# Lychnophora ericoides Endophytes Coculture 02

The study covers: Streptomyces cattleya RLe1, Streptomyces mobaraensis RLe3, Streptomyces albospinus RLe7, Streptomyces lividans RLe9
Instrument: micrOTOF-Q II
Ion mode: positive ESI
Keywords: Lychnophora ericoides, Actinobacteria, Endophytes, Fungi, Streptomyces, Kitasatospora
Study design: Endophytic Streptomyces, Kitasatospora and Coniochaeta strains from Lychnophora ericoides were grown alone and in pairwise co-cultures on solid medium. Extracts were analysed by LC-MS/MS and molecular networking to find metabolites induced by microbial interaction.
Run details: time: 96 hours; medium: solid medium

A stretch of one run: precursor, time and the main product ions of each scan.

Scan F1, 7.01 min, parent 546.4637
528.479 100
529.484 48
510.468 13
530.484 13

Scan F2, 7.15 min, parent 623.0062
540.007 100
331.957 69
558.021 57
477.988 54
413.976 52
475.991 46
393.971 39
415.974 39
274.938 34
541.010 30
455.995 29
340.359 26
287.951 24
290.935 24
351.962 23
373.970 20
269.943 20
311.303 19
311.949 19
245.937 19
333.950 18

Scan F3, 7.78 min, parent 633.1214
631.437 100

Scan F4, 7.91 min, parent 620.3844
540.006 100
475.992 41
477.986 38
269.942 30
393.970 29
558.014 21
455.976 19
340.356 18
617.422 18
311.292 17
413.977 15

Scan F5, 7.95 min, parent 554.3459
551.355 100
444.775 80

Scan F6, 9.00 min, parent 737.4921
483.295 100
495.289 45
484.292 43
735.503 15
299.262 15
496.294 14

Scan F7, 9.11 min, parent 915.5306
753.516 100
754.528 60
497.275 45
511.286 34
755.522 30
483.275 20
673.337 16

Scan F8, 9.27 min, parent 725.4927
483.294 100
685.442 49
469.276 45
484.296 43
497.309 22
686.442 20
299.257 17
243.088 9
455.264 9
485.308 9
203.056 6
285.243 6
702.480 5
702.150 5
185.046 5
470.278 5

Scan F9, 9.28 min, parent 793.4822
725.524 100
726.527 45
727.529 13
483.291 12
469.276 8
497.306 4
484.294 3
747.501 2
728.533 2
470.274 2
299.257 2

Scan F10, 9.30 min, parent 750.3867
709.384 100
711.384 58
710.387 46
497.311 32
495.289 25
712.391 23
483.289 20
693.345 19
299.260 11
164.149 10
509.306 8
496.296 7

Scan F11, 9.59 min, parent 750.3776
709.382 100
711.380 49
710.385 45
712.384 14
693.349 8
695.350 5
694.354 3
653.316 2
631.426 2
713.390 2
655.316 2
387.206 2
333.072 1
487.183 1
521.218 1
489.184 1
269.092 1

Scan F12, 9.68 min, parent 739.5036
483.292 100
497.309 64
484.296 33
469.273 21
498.305 20
299.259 17
736.512 16
485.300 13
736.157 12
737.165 9
511.321 9
243.085 9
185.047 8

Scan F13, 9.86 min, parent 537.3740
369.209 100
535.333 67

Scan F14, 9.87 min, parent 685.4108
537.397 100

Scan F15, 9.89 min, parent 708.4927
495.265 100
551.329 56
439.205 55
663.457 43
607.392 43
496.269 32
383.143 22
608.396 21
552.333 17
664.457 17
440.209 15
665.463 7
327.080 7
609.400 6
497.273 6
553.332 4
384.147 4
706.822 4
441.212 3
251.050 2
363.178 2
537.391 2
147.118 2
307.107 2
328.080 2

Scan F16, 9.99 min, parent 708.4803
495.267 100
663.449 87
607.388 71
551.328 70
664.455 50
439.204 45
608.391 36
496.268 31
552.331 25
575.461 15
440.211 13
383.142 12
665.467 10
609.407 7
497.272 6
705.476 5
553.337 4
327.079 4
708.480 3
576.472 3
384.149 3

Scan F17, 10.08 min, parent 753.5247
483.294 100
709.385 96
711.386 95
710.385 78
511.330 43
712.389 34
484.295 23
497.313 19
693.350 18
685.439 14
686.445 14
299.263 12
512.326 10
498.309 9

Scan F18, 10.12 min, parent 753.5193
711.383 100
709.384 78
710.394 66
483.294 43
712.385 39
497.306 19
713.395 15
685.440 14
693.338 13
750.499 12
511.328 11
694.357 9
695.354 9
512.338 8

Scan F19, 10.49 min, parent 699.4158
563.466 100
564.472 34
697.144 20
696.817 17
697.479 13
697.823 9
362.938 7
226.959 5

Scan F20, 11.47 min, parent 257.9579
234.952 100
198.932 58
252.957 37
216.943 28
180.925 12
208.927 10
217.934 9
236.950 9
235.951 9
253.960 7
199.929 6
200.920 6
181.921 4
254.964 4

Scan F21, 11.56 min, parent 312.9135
294.921 100
276.909 64
258.900 53
296.917 16
286.918 10
260.909 10
264.917 9
277.918 9
259.900 8
269.920 7
278.910 7
174.904 7
295.923 7
268.912 6
210.921 6
214.884 6
245.882 6

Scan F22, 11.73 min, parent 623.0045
540.006 100
477.987 47
558.015 41
393.972 41
413.977 38
475.991 34
455.987 33
331.956 29
289.947 24
287.950 18
351.960 16
269.940 16
274.934 16
415.972 15
395.967 14
541.004 13
290.929 13
457.982 12
227.931 12
428.859 11
245.942 11
333.952 11
267.942 11
309.951 11
291.935 10
411.987 10
564.764 9
204.976 9
311.948 9
373.964 8
288.937 8
186.972 8
329.960 8
391.977 8
528.747 7
446.859 7
